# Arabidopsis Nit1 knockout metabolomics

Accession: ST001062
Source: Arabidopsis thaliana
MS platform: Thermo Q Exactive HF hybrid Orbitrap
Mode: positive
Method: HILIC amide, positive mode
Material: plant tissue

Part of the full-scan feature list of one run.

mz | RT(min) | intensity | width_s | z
192.0658 | 4.93 | 2.8e6 | 4 | -
105.4176 | 4.93 | 2.2e6 | 4 | -
326.1239 | 4.93 | 1.1e6 | 3 | -
146.0602 | 4.94 | 1.7e6 | 4 | -
176.1106 | 4.94 | 1.3e6 | 4 | -
207.1053 | 4.94 | 1.1e6 | 2 | -
141.0660 | 4.94 | 6.5e6 | 5 | 1
216.0857 | 4.95 | 5.0e6 | 48 | 1
192.0770 | 4.96 | 1.5e6 | 4 | -
153.1275 | 4.97 | 2.2e6 | 4 | -
204.0878 | 4.97 | 1.6e6 | 3 | -
481.1347 | 4.97 | 1.2e6 | 3 | -
104.1263 | 4.99 | 4.9e6 | 3 | -
124.1122 | 4.99 | 1.7e6 | 3 | -
177.0661 | 4.99 | 1.1e6 | 9 | -
86.0965 | 5.00 | 6.9e6 | 3 | -
158.0272 | 5.00 | 4.8e6 | 10 | -
104.1266 | 5.01 | 5.0e6 | 2 | -
103.8164 | 5.01 | 1.4e6 | 3 | -
138.1279 | 5.01 | 5.9e6 | 3 | 1
218.1034 | 5.01 | 4.9e6 | 3 | -
478.1238 | 5.01 | 4.5e6 | 3 | 1
103.8152 | 5.01 | 2.6e6 | 3 | -
104.3992 | 5.01 | 2.5e6 | 3 | -
104.1192 | 5.01 | 1.6e6 | 5 | -
495.1502 | 5.01 | 1.1e6 | 2 | -
104.1207 | 5.01 | 9.5e5 | 2 | -
314.1813 | 5.02 | 2.9e6 | 5 | 1
436.1229 | 5.02 | 1.6e6 | 5 | -
105.4178 | 5.02 | 1.4e6 | 4 | -
170.0999 | 5.02 | 1.2e6 | 3 | -
308.1332 | 5.02 | 9.1e5 | 7 | -
104.0884 | 5.03 | 4.3e6 | 6 | -
570.2186 | 5.03 | 2.6e6 | 7 | 1
374.1320 | 5.04 | 1.1e6 | 3 | -
526.1924 | 5.04 | 1.1e6 | 3 | -
129.1024 | 5.04 | 1.3e6 | 5 | -
319.1372 | 5.05 | 8.6e5 | 2 | -
373.1285 | 5.06 | 4.8e6 | 4 | -
112.0758 | 5.06 | 4.0e6 | 2 | -
355.1180 | 5.06 | 1.7e6 | 5 | -
111.0918 | 5.06 | 1.3e6 | 20 | -
474.2336 | 5.06 | 1.2e6 | 4 | 1
495.1634 | 5.06 | 1.2e6 | 2 | -
591.1476 | 5.06 | 9.9e5 | 2 | -
394.1383 | 5.06 | 9.3e5 | 3 | -
116.0707 | 5.07 | 2.5e6 | 3 | -
70.0653 | 5.07 | 3.5e6 | 2 | -
661.2435 | 5.07 | 1.4e6 | 3 | 1
600.2292 | 5.07 | 1.2e6 | 4 | 1
280.0820 | 5.07 | 1.1e6 | 6 | -
209.1399 | 5.07 | 1.0e6 | 4 | -
413.2319 | 5.07 | 9.5e5 | 5 | -
393.1348 | 5.08 | 4.6e6 | 4 | -
130.0652 | 5.08 | 4.2e6 | 1 | -
399.2164 | 5.08 | 3.4e6 | 5 | 1
377.1608 | 5.08 | 2.5e6 | 4 | 1
400.2367 | 5.08 | 1.2e6 | 6 | -
70.0653 | 5.10 | 4.3e6 | 1 | -
175.1153 | 5.10 | 2.0e6 | 6 | 1
146.9805 | 5.10 | 1.7e6 | 14 | -
516.1804 | 5.10 | 9.7e5 | 4 | 1
378.1875 | 5.10 | 2.2e6 | 5 | 1
449.1921 | 5.10 | 1.2e6 | 2 | 1
83.0605 | 5.10 | 1.0e6 | 34 | -
154.0724 | 5.10 | 8.8e5 | 4 | -
433.1133 | 5.11 | 3.0e6 | 4 | 1
194.1542 | 5.11 | 1.4e6 | 79 | -
116.0707 | 5.12 | 4.2e6 | 5 | 1
176.1106 | 5.12 | 2.8e6 | 3 | 1
639.2615 | 5.12 | 7.7e5 | 4 | -
105.1105 | 5.13 | 6.5e6 | 4 | -
70.0653 | 5.13 | 4.6e6 | 3 | 1
140.0707 | 5.13 | 3.7e6 | 6 | 1
196.0463 | 5.13 | 2.7e6 | 4 | 1
124.0871 | 5.13 | 1.1e6 | 56 | -
72.0809 | 5.13 | 1.1e6 | 8 | -
291.1818 | 5.13 | 7.8e5 | 3 | -
112.0760 | 5.15 | 4.6e6 | 3 | -
124.1123 | 5.15 | 2.3e6 | 3 | 1
481.1348 | 5.15 | 2.0e6 | 3 | 1
204.0877 | 5.15 | 2.0e6 | 3 | -
117.0574 | 5.16 | 3.5e6 | 4 | -
249.1159 | 5.16 | 1.4e6 | 5 | 1
464.1086 | 5.16 | 1.1e6 | 3 | 1
353.1714 | 5.16 | 8.3e5 | 5 | -
293.1169 | 5.18 | 6.2e6 | 3 | 1
102.1279 | 5.18 | 4.7e6 | 7 | -
302.1238 | 5.18 | 3.9e6 | 8 | 1
301.1398 | 5.18 | 1.6e6 | 6 | 1
437.0785 | 5.18 | 1.5e6 | 12 | 1
162.0551 | 5.19 | 3.6e6 | 3 | -
506.1664 | 5.19 | 2.4e6 | 3 | 1
525.3643 | 5.19 | 9.7e5 | 5 | -
326.1238 | 5.19 | 9.4e5 | 3 | 1
213.0366 | 5.22 | 3.6e6 | 4 | 1
457.2074 | 5.22 | 1.5e6 | 4 | 1
191.1432 | 5.22 | 1.4e6 | 3 | 1
284.1344 | 5.22 | 1.1e6 | 5 | -
511.3595 | 5.22 | 1.1e6 | 3 | -
